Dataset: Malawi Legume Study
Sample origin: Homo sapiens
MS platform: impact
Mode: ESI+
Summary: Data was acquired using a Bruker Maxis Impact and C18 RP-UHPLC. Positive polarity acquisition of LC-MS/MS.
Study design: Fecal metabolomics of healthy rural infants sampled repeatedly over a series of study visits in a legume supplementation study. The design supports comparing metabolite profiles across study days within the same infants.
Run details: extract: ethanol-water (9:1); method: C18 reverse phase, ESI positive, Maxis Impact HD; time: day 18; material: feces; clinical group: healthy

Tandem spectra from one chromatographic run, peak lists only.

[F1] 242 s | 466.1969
mz,RelativeIntensity
466.197,999
464.276,153
464.225,136
422.296,143
397.314,129
324.381,143
297.153,150
297.118,156
285.109,139
227.114,139
222.943,146
183.040,126
156.080,184
99.082,166

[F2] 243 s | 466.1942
mz,RelativeIntensity
466.200,999
451.321,403
433.118,239
422.313,320
406.180,291
354.242,253
343.101,246
341.252,216
278.147,239
272.121,231
156.083,350
156.057,216
155.107,298
85.065,209

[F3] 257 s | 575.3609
mz,RelativeIntensity
481.260,146
420.854,114
328.666,117
221.141,164
207.112,123
177.113,293
175.099,146
166.095,149
146.096,261
133.087,999
124.080,445
102.067,319
89.059,577
80.053,316

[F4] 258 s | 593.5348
mz,RelativeIntensity
591.318,572
590.311,73
466.232,61
345.163,60
344.169,201
343.166,999
180.101,62
177.111,62
155.098,77
146.094,109
133.085,197
102.066,90
89.059,195
87.042,58

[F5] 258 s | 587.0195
mz,RelativeIntensity
466.235,223
465.226,232
464.218,311
463.210,412
462.202,516
390.179,199
346.188,214
343.166,999
331.167,270
177.110,221
146.094,319
133.085,241
124.081,419
89.060,316

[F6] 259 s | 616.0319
mz,RelativeIntensity
613.282,160
351.961,199
279.822,171
252.926,122
244.160,141
221.139,152
177.114,321
168.106,178
155.097,220
146.094,310
133.086,999
117.089,134
102.067,324
89.060,399

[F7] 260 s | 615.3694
mz,RelativeIntensity
571.269,193
243.149,212
221.137,325
190.121,196
177.115,285
168.104,159
155.099,504
146.092,538
144.078,275
133.083,654
124.080,209
102.067,471
89.059,999
80.053,183

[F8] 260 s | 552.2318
mz,RelativeIntensity
547.225,92
530.216,200
529.217,999
511.205,291
495.195,100
494.195,155
493.194,344
431.260,136
414.242,194
413.234,335
395.232,208
177.112,85
124.079,111
89.058,270

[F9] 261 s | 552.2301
mz,RelativeIntensity
530.221,234
529.214,999
512.209,65
511.209,311
494.193,84
493.195,306
431.252,202
414.232,67
413.237,348
396.222,72
395.226,252
177.114,65
133.085,120
89.061,132

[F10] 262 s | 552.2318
mz,RelativeIntensity
531.226,139
530.227,169
529.214,999
512.204,90
511.208,289
493.194,273
449.265,84
431.247,256
415.228,76
414.237,104
413.240,390
396.225,70
395.229,279
133.086,80

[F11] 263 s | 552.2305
mz,RelativeIntensity
552.230,69
531.233,107
530.215,348
529.217,999
512.215,73
511.209,375
494.205,79
493.190,287
493.147,54
431.245,217
414.240,128
413.239,563
396.234,62
395.225,149

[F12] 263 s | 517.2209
mz,RelativeIntensity
517.221,270
479.482,59
462.179,51
448.483,48
431.196,46
383.673,49
378.662,71
301.840,56
257.124,56
206.104,58
162.112,66
142.939,999
121.095,59
115.969,63

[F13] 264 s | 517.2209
mz,RelativeIntensity
517.224,650
471.170,113
437.698,108
435.099,93
357.272,95
334.145,83
297.020,83
285.919,105
258.089,85
163.111,93
162.115,231
146.105,78
142.939,999
105.879,135

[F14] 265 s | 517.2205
mz,RelativeIntensity
517.223,779
472.887,52
462.983,55
459.339,87
455.674,49
444.731,55
372.920,69
357.279,163
267.933,60
162.108,51
155.099,61
142.937,999
142.879,57
89.061,48

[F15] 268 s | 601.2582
mz,RelativeIntensity
529.234,81
478.220,112
304.138,98
303.133,200
301.156,125
300.142,480
299.141,999
272.159,72
271.147,92
243.114,108
225.094,80
215.813,74
200.107,76
171.094,74

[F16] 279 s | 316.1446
mz,RelativeIntensity
303.176,367
270.164,72
258.069,127
256.261,82
242.171,72
242.066,76
240.058,267
222.037,113
196.062,111
180.101,999
180.032,68
149.059,468
138.095,82
134.096,78

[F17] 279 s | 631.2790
mz,RelativeIntensity
631.280,999
628.396,106
508.215,186
506.197,178
401.142,152
365.139,521
347.128,434
341.113,119
327.100,116
319.182,106
254.074,188
240.056,137
204.033,173
180.103,145

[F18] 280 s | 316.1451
mz,RelativeIntensity
303.171,228
258.066,97
240.055,281
223.044,70
222.044,136
181.104,208
180.102,999
178.052,85
150.065,101
149.060,309
134.098,90
124.073,91
120.079,66
105.032,80

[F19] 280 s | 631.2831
mz,RelativeIntensity
631.283,999
629.272,162
551.199,101
506.195,107
400.136,158
371.156,95
365.139,421
347.130,502
341.122,103
329.119,214
303.171,164
240.056,117
204.030,113
180.101,150

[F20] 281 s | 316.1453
mz,RelativeIntensity
303.171,427
301.149,87
258.067,136
243.076,73
240.056,189
224.073,82
222.046,274
204.036,105
196.060,100
181.104,84
180.102,999
150.067,154
149.062,252
124.072,111

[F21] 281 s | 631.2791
mz,RelativeIntensity
631.284,999
629.274,110
588.636,107
508.217,225
401.143,138
365.141,634
348.130,217
347.130,756
344.175,107
341.120,128
327.099,120
240.056,207
207.124,102
204.033,151

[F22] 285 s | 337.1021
mz,RelativeIntensity
337.104,999
331.223,33
330.928,29
316.144,55
306.941,31
304.181,57
240.053,35
196.174,30
180.102,107
180.031,25
161.050,43
146.814,34
124.119,36
121.994,25

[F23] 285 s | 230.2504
mz,RelativeIntensity
230.248,999
225.008,50
212.973,42
212.239,104
205.969,45
198.873,97
197.108,57
189.126,69
171.029,50
113.052,45
103.075,62
95.083,42

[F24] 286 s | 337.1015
mz,RelativeIntensity
337.105,999
333.179,46
329.157,42
309.933,57
303.177,73
297.238,34
292.907,43
274.962,40
268.029,35
203.046,39
182.106,31
180.102,174
153.972,34
96.129,40

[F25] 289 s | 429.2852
mz,RelativeIntensity
429.288,999
413.319,104
413.290,112
410.447,67
409.748,71
309.208,66
291.200,67
255.208,81
227.173,64
149.095,64
143.091,69
133.099,67
121.067,62
120.043,66

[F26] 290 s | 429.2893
mz,RelativeIntensity
429.284,999
413.305,138
369.391,71
363.033,76
338.258,76
330.981,69
274.027,69
250.102,64
222.908,86
210.858,69
200.960,78
185.979,93
141.027,76
109.857,78

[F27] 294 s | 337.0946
mz,RelativeIntensity
335.222,449
331.229,749
331.206,524
308.900,799
291.187,574
269.149,699
261.045,949
237.072,524
213.019,999
177.122,849
145.114,674
125.059,599
124.075,649
118.000,624

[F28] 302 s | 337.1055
mz,RelativeIntensity
337.104,999
335.213,27
332.196,27
275.158,32
272.893,24
249.153,22
248.994,24
239.033,30
234.907,24
223.111,22
209.012,24
198.991,32
190.946,27
149.055,23

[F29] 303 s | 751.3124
mz,RelativeIntensity
663.147,52
549.229,56
513.942,48
439.198,157
438.199,358
437.192,999
437.098,58
405.154,69
357.850,48
344.171,69
333.084,50
269.975,50
199.972,50
169.088,53

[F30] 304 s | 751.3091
mz,RelativeIntensity
709.098,66
642.765,72
582.079,58
531.128,56
485.308,64
462.171,58
439.200,165
438.200,110
437.193,999
337.115,60
260.887,56
227.071,54
149.130,56
149.022,54

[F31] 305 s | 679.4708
mz,RelativeIntensity
679.461,999
659.021,170
635.569,94
635.090,91
621.362,88
618.018,109
612.238,85
605.995,103
566.983,79
463.014,88
354.428,76
351.047,85
235.035,79
171.097,88

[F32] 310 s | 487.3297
mz,RelativeIntensity
487.323,999
485.257,112
484.287,86
426.410,78
426.203,139
419.444,86
413.961,76
413.246,84
406.470,107
405.993,99
292.009,86
258.230,81
162.115,452
117.999,144

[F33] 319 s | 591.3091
mz,RelativeIntensity
591.317,591
589.307,71
499.944,60
464.215,52
457.391,81
345.170,84
344.177,144
343.167,999
303.173,90
276.177,68
269.125,74
180.100,84
172.104,57
146.093,52

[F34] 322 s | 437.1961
mz,RelativeIntensity
437.198,999
399.327,67
374.385,61
370.105,61
315.170,67
299.262,255
259.103,77
249.723,61
232.066,65
157.082,59
155.012,88
145.054,58
133.072,63
85.027,84

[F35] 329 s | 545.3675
mz,RelativeIntensity
545.363,999
543.094,82
403.069,85
381.182,73
371.161,88
365.134,73
329.181,73
242.147,117
237.148,73
207.109,76
196.035,102
170.005,102
162.114,400
99.988,126

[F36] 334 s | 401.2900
mz,RelativeIntensity
401.293,999
399.295,139
399.192,61
380.015,94
361.236,68
327.137,78
268.243,68
259.114,64
257.041,61
236.134,76
152.152,59
136.069,87
134.064,83
85.027,68

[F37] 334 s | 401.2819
mz,RelativeIntensity
401.286,999
399.310,122
399.261,145
333.944,97
324.272,100
319.290,93
304.367,110
302.979,93
258.916,87
234.123,90
207.046,97
197.017,87
195.035,122
130.097,84

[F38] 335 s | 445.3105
mz,RelativeIntensity
445.312,999
442.286,84
426.790,78
419.166,76
417.056,76
350.109,73
331.170,76
299.143,92
190.999,109
142.030,76
141.000,84
127.042,109
96.091,106
88.039,92

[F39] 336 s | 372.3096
mz,RelativeIntensity
372.315,999
370.189,151
339.988,108
336.300,105
323.874,108
323.181,89
298.293,131
272.841,115
268.260,125
247.079,95
226.106,112
129.100,92
86.004,95
85.028,246

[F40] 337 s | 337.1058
mz,RelativeIntensity
337.105,999
335.171,30
292.144,26
286.888,28
284.068,39
278.229,32
265.050,27
254.110,27
245.069,31
242.077,38
220.098,41
212.834,35
167.104,32
137.078,30

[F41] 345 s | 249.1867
mz,RelativeIntensity
249.189,999
247.245,43
227.949,57
222.164,80
213.942,109
209.952,73
205.964,69
193.126,168
189.118,45
188.011,43
169.109,43
155.970,62
145.987,54
84.959,52

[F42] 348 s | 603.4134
mz,RelativeIntensity
603.407,999
584.314,117
576.320,80
558.283,122
557.285,194
554.057,77
541.288,99
539.266,147
539.189,70
504.312,75
411.343,75
341.308,184
206.994,75
133.093,82

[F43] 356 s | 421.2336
mz,RelativeIntensity
421.233,999
419.317,70
419.183,95
405.002,52
362.916,45
351.933,50
337.198,45
321.148,207
221.055,201
195.124,43
162.025,41
146.984,86
141.091,47
95.084,47

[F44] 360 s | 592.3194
mz,RelativeIntensity
590.303,115
589.320,182
466.243,144
465.209,94
464.226,162
344.173,92
343.164,487
303.172,856
301.155,859
300.147,258
299.139,999
227.124,112
180.102,405
164.071,105

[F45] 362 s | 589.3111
mz,RelativeIntensity
589.309,178
466.229,117
464.220,206
343.165,440
303.171,574
302.159,202
301.156,999
300.144,87
299.141,960
297.124,78
273.161,148
180.104,385
138.091,92
124.073,77

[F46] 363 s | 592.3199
mz,RelativeIntensity
592.320,170
589.297,146
466.228,119
344.167,72
343.164,172
304.168,86
303.173,603
302.159,209
301.156,999
300.143,111
299.141,443
271.146,73
269.133,59
180.103,229

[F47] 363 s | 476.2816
mz,RelativeIntensity
476.278,999
434.246,316
433.235,747
416.231,110
415.229,127
374.090,119
364.054,101
354.270,139
339.283,136
331.232,101
267.215,156
215.141,101
148.083,110
121.099,125

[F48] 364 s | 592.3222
mz,RelativeIntensity
592.323,169
466.241,162
465.230,65
407.209,55
343.167,451
304.178,121
303.173,552
302.158,286
301.156,999
300.142,139
299.141,404
285.136,61
180.103,324
124.076,77

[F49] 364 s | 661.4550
mz,RelativeIntensity
661.453,999
635.342,100
624.839,107
623.237,97
571.765,137
524.800,93
414.948,83
345.281,123
345.220,100
293.899,90
239.891,107
230.157,110
152.890,93
133.975,113

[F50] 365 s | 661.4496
mz,RelativeIntensity
661.449,999
636.356,110
632.526,89
620.536,106
619.403,100
604.368,93
579.754,89
507.018,103
498.251,100
463.216,89
389.150,93
379.854,93
277.993,96
229.159,117

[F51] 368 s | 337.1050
mz,RelativeIntensity
337.106,999
335.299,37
331.209,39
315.141,76
309.925,51
309.132,51
304.127,43
283.146,66
281.269,43
276.987,66
246.924,51
212.958,47
162.097,55
138.091,35

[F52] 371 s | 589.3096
mz,RelativeIntensity
465.231,78
464.218,188
344.176,106
343.169,352
343.121,81
303.173,277
302.161,96
301.156,279
300.145,210
299.142,999
240.127,78
181.105,77
180.103,313
104.106,60

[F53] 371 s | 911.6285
mz,RelativeIntensity
911.636,999
909.035,84
908.697,69
844.340,71
583.434,60
583.257,80
519.315,60
491.267,77
459.248,113
257.130,64
217.006,64
184.071,58
116.035,58
104.105,60

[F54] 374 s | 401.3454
mz,RelativeIntensity
399.325,223
387.017,161
341.264,254
319.142,147
306.181,134
305.242,116
294.324,169
257.896,111
252.902,116
218.920,111
215.994,134
191.009,143
132.067,111
85.029,999

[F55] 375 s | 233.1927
mz,RelativeIntensity
233.190,999
228.053,56
218.166,37
217.156,47
215.789,107
209.945,54
186.996,40
173.085,119
161.073,56
152.938,58
134.051,49
86.991,44

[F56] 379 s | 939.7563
mz,RelativeIntensity
645.506,21
642.494,17
641.496,90
640.494,408
639.490,999
376.247,49
375.244,219
358.237,101
357.233,503
345.240,152
340.227,95
339.222,479
322.214,16
321.212,101

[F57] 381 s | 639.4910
mz,RelativeIntensity
639.487,886
622.272,38
377.248,43
376.245,53
375.245,312
358.239,170
357.233,904
340.225,227
339.224,999
337.108,59
325.204,47
321.213,250
141.821,40
141.004,37

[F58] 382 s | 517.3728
mz,RelativeIntensity
517.374,999
459.252,94
418.206,37
373.748,37
367.058,34
357.229,60
313.280,34
275.162,41
197.126,37
184.074,94
184.047,40
173.000,52
154.099,41
111.083,70

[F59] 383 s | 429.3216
mz,RelativeIntensity
429.322,999
426.380,66
401.768,64
373.180,44
360.241,80
313.098,54
308.888,54
306.108,70
304.891,56
291.097,42
261.039,50
218.085,46
195.119,40
180.097,50

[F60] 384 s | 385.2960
mz,RelativeIntensity
385.293,999
378.328,83
358.684,60
357.243,91
355.276,96
321.227,55
310.295,60
285.074,93
168.059,131
148.043,65
146.008,91
130.051,60
85.046,55
84.074,65
